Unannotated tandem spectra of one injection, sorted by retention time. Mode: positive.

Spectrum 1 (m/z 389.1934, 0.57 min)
Peak m/z    Relative %
=======================
121.0285    61
165.0549    18
182.0814    100
317.1143    4

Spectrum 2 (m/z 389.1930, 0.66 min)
Peak m/z    Relative %
=======================
121.0286    63
165.0549    21
182.0815    100

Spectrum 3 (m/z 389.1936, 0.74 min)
Peak m/z    Relative %
=======================
121.0286    70
165.0551    21
182.0815    100

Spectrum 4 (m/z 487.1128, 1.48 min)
Peak m/z    Relative %
=======================
107.0493    100
170.9969    10
174.9916    14
193.0021    25
201.0070    11
219.0179    67
237.0283    32
277.0229    68
295.0337    57
383.0652    64

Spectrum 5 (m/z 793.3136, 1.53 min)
Peak m/z    Relative %
=======================
107.0493    11
157.0472    12
391.1579    100
425.1423    21

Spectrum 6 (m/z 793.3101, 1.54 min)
Peak m/z    Relative %
=======================
107.0493    11
157.0476    11
391.1577    100
425.1413    21

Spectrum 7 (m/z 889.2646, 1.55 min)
Peak m/z    Relative %
=======================
107.0493    31
174.9917    8
193.0017    13
219.0178    29
237.0279    14
277.0230    40
295.0335    29
383.0654    100
441.1072    12
487.1144    12

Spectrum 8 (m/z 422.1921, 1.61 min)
Peak m/z    Relative %
=======================
107.0492    100
108.0525    36
109.0549    12

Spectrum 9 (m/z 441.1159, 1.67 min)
Peak m/z    Relative %
=======================
102.0914    11
148.0866    5
279.1200    9
335.0948    100

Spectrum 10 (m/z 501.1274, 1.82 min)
Peak m/z    Relative %
=======================
158.9961    24
177.0066    7
219.0177    8
240.0305    20
251.0228    30
255.0541    16
269.0328    71
281.0688    7
311.0796    71
455.1229    100

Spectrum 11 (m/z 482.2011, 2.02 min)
Peak m/z    Relative %
=======================
149.0745    5
216.1397    4
234.1492    100
352.1370    14
482.2016    22

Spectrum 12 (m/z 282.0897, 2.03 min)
Peak m/z    Relative %
=======================
108.0443    15
109.0478    13
124.0871    30
125.0907    24
158.0067    25
159.0102    17
206.0390    44
207.0428    42
214.1161    9
282.0899    100

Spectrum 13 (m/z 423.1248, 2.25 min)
Peak m/z    Relative %
=======================
113.0569    2
244.1250    2
249.8202    2
261.0740    32
261.1086    16
275.1107    49
379.1359    10
414.1828    2
423.1238    100

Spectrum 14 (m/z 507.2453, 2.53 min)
Peak m/z    Relative %
=======================
273.1671    24
345.1903    48
435.2199    33
507.2422    100

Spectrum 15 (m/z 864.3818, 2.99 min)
Peak m/z    Relative %
=======================
351.1420    15
683.3423    11
685.3564    100
804.3614    8
864.3824    25

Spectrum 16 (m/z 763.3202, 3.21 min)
Peak m/z    Relative %
=======================
215.0593    20
219.0178    59
237.0291    39
341.0919    10
385.1182    8
497.2218    9
537.2511    19
555.2614    22
717.3151    99
763.3155    100

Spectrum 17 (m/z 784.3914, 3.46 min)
Peak m/z    Relative %
=======================
106.0289    5
124.0396    42
268.0815    44
683.3418    100
743.3638    64

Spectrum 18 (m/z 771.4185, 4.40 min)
Peak m/z    Relative %
=======================
256.1419    4
313.2828    3
341.1963    3
387.2013    11
454.2806    6
500.2817    11
656.3603    3
700.3828    6
727.3924    11
771.4276    100

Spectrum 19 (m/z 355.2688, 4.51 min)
Peak m/z    Relative %
=======================
150.0776    100
151.0820    35
355.2688    18

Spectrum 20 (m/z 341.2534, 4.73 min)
Peak m/z    Relative %
=======================
136.0619    100
137.0573    4
137.0666    29
341.2531    11

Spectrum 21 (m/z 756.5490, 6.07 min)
Peak m/z    Relative %
=======================
86.0969     10
109.1014    5
184.0736    100
599.5031    16

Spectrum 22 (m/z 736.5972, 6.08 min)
Peak m/z    Relative %
=======================
86.0966     100
199.1805    11
245.1860    38
447.3964    19
475.3921    16
606.4835    5

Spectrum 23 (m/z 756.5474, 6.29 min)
Peak m/z    Relative %
=======================
86.0966     14
184.0736    100
331.2636    4
599.4998    11

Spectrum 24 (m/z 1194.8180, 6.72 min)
Peak m/z    Relative %
=======================
163.1124    11
203.1073    20
219.1747    40
259.1693    100
260.1725    52
261.1760    4
563.2281    23
675.3544    9
731.4149    5

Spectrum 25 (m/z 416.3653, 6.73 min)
Peak m/z    Relative %
=======================
122.0725    5
150.0678    48
151.0756    57
152.0826    6
191.1068    33
416.3654    100

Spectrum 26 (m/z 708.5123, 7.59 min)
Peak m/z    Relative %
=======================
383.1416    26
384.1440    26
439.2035    36
440.2068    50
495.2658    48
496.2695    100
551.3292    16
552.3321    54
608.3950    64
664.4576    50

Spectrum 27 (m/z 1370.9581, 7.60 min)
Peak m/z    Relative %
=======================
383.1405    20
439.2033    49
495.2663    100
551.3285    49
607.3905    50
663.4538    94
708.5113    7

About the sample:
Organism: Cucumis melo
Mass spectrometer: Q Exactive
Study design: Melon plants were inoculated with Pseudomonas strains (1606, 3610, or both) or Bacbacillus FZB42 and compared with uninoculated controls. Metabolites were profiled in roots, stems, leaves and soil to see how bacterization alters the metabolome.
Material: root
Treatment: Pseudomonas 1606
Title: bacterized plants
Keywords: Bacterized plants
